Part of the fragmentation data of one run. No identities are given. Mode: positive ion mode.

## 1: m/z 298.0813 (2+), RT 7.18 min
intense (> 30 %)	300.0616
moderate (10–30 %)	284.0299
faint (≤ 10 %)	282.0506

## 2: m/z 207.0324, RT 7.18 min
intense (> 30 %)	60.0558	95.0853	105.0693	123.0800	207.0307

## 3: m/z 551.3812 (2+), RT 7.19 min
intense (> 30 %)	104.1068	184.0730	492.3069
moderate (10–30 %)	86.0963	146.9817	185.0766	346.3326
faint (≤ 10 %)	149.5786	165.1236	225.7087

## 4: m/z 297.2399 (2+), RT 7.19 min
intense (> 30 %)	299.0610
moderate (10–30 %)	281.0503	283.0299
faint (≤ 10 %)	266.9984

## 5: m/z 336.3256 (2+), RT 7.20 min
intense (> 30 %)	67.0542	69.0698	81.0698	83.0854	95.0854	97.1008	109.1010	301.2888	319.2987	336.3245

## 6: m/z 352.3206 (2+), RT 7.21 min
intense (> 30 %)	57.0700	67.0542	81.0187	81.0698	83.0856	95.0853	109.1008	123.1167	335.2926
moderate (10–30 %)	97.1009

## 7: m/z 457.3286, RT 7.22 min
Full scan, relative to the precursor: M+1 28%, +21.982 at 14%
intense (> 30 %)	457.3275
moderate (10–30 %)	171.0136
faint (≤ 10 %)	72.0948	155.0189	356.2945	379.7987	439.3114

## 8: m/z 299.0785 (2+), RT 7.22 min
intense (> 30 %)	301.0587
moderate (10–30 %)	283.0489	285.0272
faint (≤ 10 %)	268.9965

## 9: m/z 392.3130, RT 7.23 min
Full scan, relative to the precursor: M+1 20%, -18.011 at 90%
intense (> 30 %)	262.1773
moderate (10–30 %)	81.0184	95.0155	164.9205
faint (≤ 10 %)	132.9817	150.9456	238.9178	265.9359	306.8502	392.3138

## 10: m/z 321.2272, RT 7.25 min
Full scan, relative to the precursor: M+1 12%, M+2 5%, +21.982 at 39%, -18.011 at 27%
intense (> 30 %)	53.9381	68.0004	98.9840	121.1010	127.9079	151.0344	214.8249

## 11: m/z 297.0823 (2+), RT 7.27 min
intense (> 30 %)	299.0610
moderate (10–30 %)	283.0298
faint (≤ 10 %)	281.0502

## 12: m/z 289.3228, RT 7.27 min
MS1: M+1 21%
intense (> 30 %)	171.0137
moderate (10–30 %)	153.0031	155.0188	239.1125	289.3222
faint (≤ 10 %)	137.0081	191.1791	221.1017	223.1180

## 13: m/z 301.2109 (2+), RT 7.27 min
intense (> 30 %)	301.2111
moderate (10–30 %)	303.0544
faint (≤ 10 %)	54.3085	64.5323	68.5804	80.4781	116.5400	164.9208	218.1505	249.0433

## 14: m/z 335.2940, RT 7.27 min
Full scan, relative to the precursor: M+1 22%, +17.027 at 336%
intense (> 30 %)	50.0632	67.0540	73.0001	81.0701	95.0851	109.1009	232.1358	335.2971

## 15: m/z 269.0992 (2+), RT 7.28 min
intense (> 30 %)	104.9922	269.0989
moderate (10–30 %)	241.0676
faint (≤ 10 %)	62.9817	186.9950

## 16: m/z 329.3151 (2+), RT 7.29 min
intense (> 30 %)	98.9840	329.3140
moderate (10–30 %)	105.0695	123.0415	164.9202	255.1199
faint (≤ 10 %)	91.9914	197.0793	324.4204	324.4624

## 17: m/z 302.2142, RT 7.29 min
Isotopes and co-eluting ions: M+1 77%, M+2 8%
intense (> 30 %)	302.2142
faint (≤ 10 %)	61.9388	78.8790	176.1682	284.2953

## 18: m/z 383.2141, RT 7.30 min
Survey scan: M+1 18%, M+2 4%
intense (> 30 %)	301.2107
moderate (10–30 %)	104.9921

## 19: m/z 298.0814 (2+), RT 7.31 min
intense (> 30 %)	300.0616
moderate (10–30 %)	284.0303
faint (≤ 10 %)	282.0516

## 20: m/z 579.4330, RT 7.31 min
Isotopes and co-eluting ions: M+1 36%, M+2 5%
intense (> 30 %)	301.2107

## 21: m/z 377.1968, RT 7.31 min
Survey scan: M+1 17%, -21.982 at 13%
intense (> 30 %)	54.0454	57.0700	60.9189	88.9176	89.0598	94.9962	102.9087	214.7748	341.0496	377.1952

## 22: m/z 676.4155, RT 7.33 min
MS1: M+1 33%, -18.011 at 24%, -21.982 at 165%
intense (> 30 %)	86.0962	146.9817	184.0728	315.0962
moderate (10–30 %)	367.2808	374.1718	473.2365	484.3193	513.2573	546.6164

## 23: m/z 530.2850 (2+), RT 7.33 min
intense (> 30 %)	120.9659	164.0078	367.2834	389.3053
moderate (10–30 %)	67.0542	81.0697	95.0853	122.0709	441.2383	487.2391

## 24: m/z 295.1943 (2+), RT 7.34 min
intense (> 30 %)	313.2043
moderate (10–30 %)	295.1931
faint (≤ 10 %)	56.9649

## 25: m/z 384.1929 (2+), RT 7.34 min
intense (> 30 %)	104.9923	302.2141
faint (≤ 10 %)	105.9957	301.2107

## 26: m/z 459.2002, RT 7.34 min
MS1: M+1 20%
intense (> 30 %)	104.9921	301.2099
moderate (10–30 %)	150.1492	363.8178	459.1950

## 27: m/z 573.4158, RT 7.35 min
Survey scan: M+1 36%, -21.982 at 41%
intense (> 30 %)	88.0107	91.9915	184.0731	222.8191	383.2397	553.8228	573.4172

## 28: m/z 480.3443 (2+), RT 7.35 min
intense (> 30 %)	86.0962	104.1067	184.0732	339.2883	480.3440
moderate (10–30 %)	62.0599	124.9993	181.0255	240.0993	308.2939

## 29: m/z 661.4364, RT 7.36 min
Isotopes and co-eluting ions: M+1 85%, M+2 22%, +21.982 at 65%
intense (> 30 %)	301.2105
moderate (10–30 %)	184.0733
faint (≤ 10 %)	104.9922	164.9221	183.8753	628.5645

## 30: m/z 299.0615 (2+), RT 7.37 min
intense (> 30 %)	301.0587
moderate (10–30 %)	283.0487	285.0275
faint (≤ 10 %)	299.0616

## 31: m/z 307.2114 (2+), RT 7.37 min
intense (> 30 %)	164.9203	171.0136	289.3224
moderate (10–30 %)	239.1124	259.3123
faint (≤ 10 %)	56.0496	81.0695	95.0852	153.0029	268.3436

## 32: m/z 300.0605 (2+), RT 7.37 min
intense (> 30 %)	302.0586
moderate (10–30 %)	284.0497	286.0284
faint (≤ 10 %)	53.8526	65.5648	89.1163	121.9367	271.8275	272.6190	300.0630

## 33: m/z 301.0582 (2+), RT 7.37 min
intense (> 30 %)	287.0253	303.0567
moderate (10–30 %)	57.0694	57.5152	63.4546	116.4473	125.4942	138.3929	213.0308	297.5548

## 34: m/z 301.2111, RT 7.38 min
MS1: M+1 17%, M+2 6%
intense (> 30 %)	301.2108
faint (≤ 10 %)	51.0749	60.0512	116.9685	137.9778	295.2171

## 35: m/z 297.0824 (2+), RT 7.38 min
intense (> 30 %)	299.0610
moderate (10–30 %)	283.0298
faint (≤ 10 %)	281.0502

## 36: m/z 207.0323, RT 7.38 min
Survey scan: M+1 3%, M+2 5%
intense (> 30 %)	60.0557	121.1385	139.1266	199.9856

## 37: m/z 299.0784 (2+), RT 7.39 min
intense (> 30 %)	301.0586
moderate (10–30 %)	285.0272
faint (≤ 10 %)	268.9963	283.0484

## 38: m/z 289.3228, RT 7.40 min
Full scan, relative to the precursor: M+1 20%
intense (> 30 %)	171.0136
moderate (10–30 %)	153.0031	155.0187	239.1122	289.3223
faint (≤ 10 %)	223.1169

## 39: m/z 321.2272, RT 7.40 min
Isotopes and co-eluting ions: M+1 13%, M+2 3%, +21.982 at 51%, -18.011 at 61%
intense (> 30 %)	57.0699	59.9291	80.9478	91.9972	98.9840	204.9142

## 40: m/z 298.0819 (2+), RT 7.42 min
intense (> 30 %)	300.0616
moderate (10–30 %)	282.0508	284.0302

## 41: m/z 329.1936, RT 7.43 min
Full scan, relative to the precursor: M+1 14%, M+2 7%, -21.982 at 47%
intense (> 30 %)	98.9840
moderate (10–30 %)	197.0782	255.1184	329.1939
faint (≤ 10 %)	60.0734	104.9922	121.1175	123.0415	164.9200

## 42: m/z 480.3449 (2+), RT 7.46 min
intense (> 30 %)	86.0963	104.1068	184.0736	480.3439
moderate (10–30 %)	124.9994	181.0253	240.0989	339.2881
faint (≤ 10 %)	339.0591	374.3070

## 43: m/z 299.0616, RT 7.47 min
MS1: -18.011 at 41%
intense (> 30 %)	283.0494	285.0276	299.0616
moderate (10–30 %)	73.0467	268.9953
faint (≤ 10 %)	91.0574	220.2465	227.0400	240.9080	284.0317

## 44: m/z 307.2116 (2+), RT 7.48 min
intense (> 30 %)	164.9202	289.3220
moderate (10–30 %)	171.0136
faint (≤ 10 %)	64.9771	89.3065	129.7509	181.5725	239.1133	271.3117	316.1609

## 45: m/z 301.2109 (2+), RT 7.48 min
intense (> 30 %)	301.2109	303.0561
moderate (10–30 %)	100.9802	102.9449	135.7512	164.9199	169.2303	188.6093	232.4722	317.7221

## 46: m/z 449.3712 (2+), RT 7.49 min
intense (> 30 %)	194.1149

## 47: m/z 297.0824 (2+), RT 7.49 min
intense (> 30 %)	299.0611
moderate (10–30 %)	283.0298
faint (≤ 10 %)	281.0504

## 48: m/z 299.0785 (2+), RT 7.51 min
intense (> 30 %)	301.0587
moderate (10–30 %)	283.0476	285.0277

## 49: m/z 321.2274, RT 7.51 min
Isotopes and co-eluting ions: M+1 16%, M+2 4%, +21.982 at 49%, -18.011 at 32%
intense (> 30 %)	62.9819	66.0996	69.0537	71.9849	89.0701	95.0852	98.9841	120.1523	150.1641

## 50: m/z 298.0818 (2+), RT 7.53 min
intense (> 30 %)	300.0616
moderate (10–30 %)	282.0501	284.0302

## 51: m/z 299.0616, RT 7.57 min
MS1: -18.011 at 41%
intense (> 30 %)	283.0477	285.0272
moderate (10–30 %)	91.0571	227.0397	267.0182	268.9974	299.0615
faint (≤ 10 %)	73.0465	164.9193	225.0448

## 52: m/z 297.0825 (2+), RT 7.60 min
intense (> 30 %)	299.0610
moderate (10–30 %)	283.0299
faint (≤ 10 %)	281.0502

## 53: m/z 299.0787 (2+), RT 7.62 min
intense (> 30 %)	301.0589
moderate (10–30 %)	285.0276
faint (≤ 10 %)	268.9961	283.0488

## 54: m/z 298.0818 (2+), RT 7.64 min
intense (> 30 %)	300.0616
moderate (10–30 %)	284.0300
faint (≤ 10 %)	282.0508

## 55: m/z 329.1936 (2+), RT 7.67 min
intense (> 30 %)	98.9840
moderate (10–30 %)	91.9976	123.0414	164.9200	197.0782	255.1202
faint (≤ 10 %)	105.0336	174.9926	183.0620	329.1922

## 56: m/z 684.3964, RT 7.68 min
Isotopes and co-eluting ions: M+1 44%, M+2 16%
intense (> 30 %)	569.4007
faint (≤ 10 %)	50.2444	60.5992	63.1238	71.4935	74.7137	93.4650	214.6306	581.7379	654.8625

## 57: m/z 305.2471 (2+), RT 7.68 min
intense (> 30 %)	64.9774	259.2415
moderate (10–30 %)	95.0853	203.1790	222.9659
faint (≤ 10 %)	147.1170	149.1322	187.0258	287.2358	305.2457

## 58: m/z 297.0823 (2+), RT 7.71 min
intense (> 30 %)	299.0609
moderate (10–30 %)	283.0297
faint (≤ 10 %)	281.0500

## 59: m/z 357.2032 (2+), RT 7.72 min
intense (> 30 %)	95.0157	357.2006
moderate (10–30 %)	61.0106	73.0467	77.0052	79.0210	91.0572	197.0788	209.0777	287.0067

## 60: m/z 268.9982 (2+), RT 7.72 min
intense (> 30 %)	104.9921
faint (≤ 10 %)	62.9816	186.9951

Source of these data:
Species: Homo sapiens
Acquired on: Thermo Q Exactive Orbitrap
Preparation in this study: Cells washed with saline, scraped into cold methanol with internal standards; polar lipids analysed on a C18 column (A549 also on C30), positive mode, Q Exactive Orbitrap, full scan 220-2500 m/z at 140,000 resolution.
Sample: genotype: wild type; strain: A549; treatment: 13C3 serine tracer; method: reversed phase C18, positive mode; material: lung cancer cells; time: 24 hours
Study: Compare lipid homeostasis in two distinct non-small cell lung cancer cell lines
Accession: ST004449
